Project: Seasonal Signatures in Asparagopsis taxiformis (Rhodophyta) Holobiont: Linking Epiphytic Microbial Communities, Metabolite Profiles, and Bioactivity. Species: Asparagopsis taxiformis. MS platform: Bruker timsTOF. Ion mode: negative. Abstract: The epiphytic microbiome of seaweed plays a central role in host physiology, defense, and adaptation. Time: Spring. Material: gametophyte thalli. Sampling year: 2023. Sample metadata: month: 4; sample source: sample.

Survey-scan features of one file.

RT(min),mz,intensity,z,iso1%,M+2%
5.29,196.0442,2.5e3,-,-,-
5.29,388.7473,2.3e3,-,-,-
5.29,504.5765,2.1e3,-,-,-
5.29,562.6327,1.9e3,-,-,-
5.29,516.6790,1.8e3,-,-,-
5.29,209.1547,1.8e3,-,-,-
5.29,620.5879,1.4e3,-,-,-
5.31,434.6917,2.8e3,-,-,-
5.31,140.9193,2.2e3,-,-,-
5.31,390.7466,2.2e3,-,-,-
5.31,377.6719,2.1e3,-,-,-
5.31,432.7568,1.8e3,-,-,-
5.31,622.5220,1.6e3,-,-,-
5.31,162.9202,1.2e3,-,-,-
5.34,388.6858,2.6e3,-,-,-
5.34,434.7384,2.1e3,-,-,-
5.34,618.5901,1.5e3,-,-,-
5.36,420.6757,4.4e3,-,-,-
5.36,390.6834,3.2e3,-,-,-
5.36,602.5136,3.1e3,-,-,-
5.36,436.7354,2.9e3,-,-,-
5.36,620.5245,2.1e3,-,-,-
5.36,241.0751,1.8e3,-,-,-
5.36,438.7330,1.5e3,-,-,-
5.36,766.3616,1.3e3,-,-,-
5.38,661.5784,4.4e3,-,-,-
5.38,665.5742,4.3e3,-,-,-
5.38,615.5895,3.8e3,-,-,-
5.38,432.6940,3.7e3,-,-,-
5.38,448.6498,2.5e3,-,-,-
5.38,536.6716,2.4e3,-,-,-
5.38,604.5122,2.3e3,-,-,-
5.38,613.5914,2.1e3,-,-,-
5.38,619.5862,2.0e3,-,-,-
5.38,618.5260,1.7e3,-,-,-
5.38,610.5216,1.2e3,-,-,-
5.38,252.7518,1.1e3,-,-,-
5.40,634.6035,4.4e3,-,-,-
5.40,478.7615,4.2e3,-,-,-
5.40,623.5175,4.0e3,-,-,-
5.40,476.7642,4.0e3,-,-,-
5.40,617.5882,3.9e3,-,-,-
5.40,308.7595,3.6e3,-,-,-
5.40,492.6594,3.1e3,-,-,-
5.40,392.6817,2.4e3,-,-,-
5.40,600.5155,2.3e3,-,-,-
5.40,424.7334,2.3e3,-,-,-
5.40,480.7444,2.1e3,-,-,-
5.40,422.7352,2.0e3,-,-,-
5.40,494.6578,1.8e3,-,-,-
5.40,621.5204,1.8e3,-,-,-
5.40,472.6078,1.6e3,-,-,-
5.40,306.7613,1.5e3,-,-,-
5.40,262.8209,1.3e3,-,-,-
5.43,416.6801,4.7e3,-,-,-
5.43,640.5965,4.1e3,-,-,-
5.43,478.7477,3.6e3,-,-,-
5.43,310.7576,3.3e3,-,-,-
5.43,625.5156,3.1e3,-,-,-
5.43,440.1814,2.9e3,-,-,-
5.43,498.1257,2.7e3,-,-,-
5.43,500.1241,2.4e3,-,-,-
5.43,764.3640,1.9e3,-,-,-
5.43,490.6624,1.8e3,-,-,-
5.43,606.5213,1.5e3,-,-,-
5.43,470.6099,1.5e3,-,-,-
5.43,762.3649,1.5e3,-,-,-
5.45,564.5973,1.9e3,-,-,-
5.45,504.6786,1.7e3,-,-,-
5.45,608.5235,1.5e3,-,-,-
5.48,270.8261,4.7e3,-,-,-
5.48,612.5660,4.1e3,-,-,-
5.48,400.7320,3.6e3,-,-,-
5.48,373.1024,3.6e3,-,-,-
5.48,398.7339,3.5e3,-,-,-
5.48,375.1007,3.3e3,-,-,-
5.48,621.0226,3.0e3,-,-,-
5.48,614.5641,3.0e3,-,-,-
5.48,678.6108,2.8e3,-,-,-
5.48,430.6960,2.7e3,-,-,-
5.48,680.6087,2.6e3,-,-,-
5.48,438.6839,2.2e3,-,-,-
5.48,436.6886,2.1e3,-,-,-
5.48,566.5937,1.6e3,-,-,-
5.48,422.6736,1.4e3,-,-,-
5.51,462.6690,4.7e3,-,-,-
5.51,202.0512,3.7e3,-,-,-
5.51,526.6644,3.6e3,-,-,-
5.51,446.7554,2.5e3,-,-,-
5.51,642.5091,2.4e3,-,-,-
5.51,640.5105,1.9e3,-,-,-
5.51,548.6691,1.9e3,-,-,-
5.51,546.6720,1.5e3,-,-,-
5.53,476.6625,2.2e3,-,-,-
5.53,478.7199,1.5e3,-,-,-
5.56,488.5985,4.5e3,-,-,-
5.56,498.5884,3.8e3,-,-,-
5.56,412.6680,3.0e3,-,-,-
5.56,347.1252,1.9e3,-,-,-
5.58,340.1040,4.0e3,-,-,-
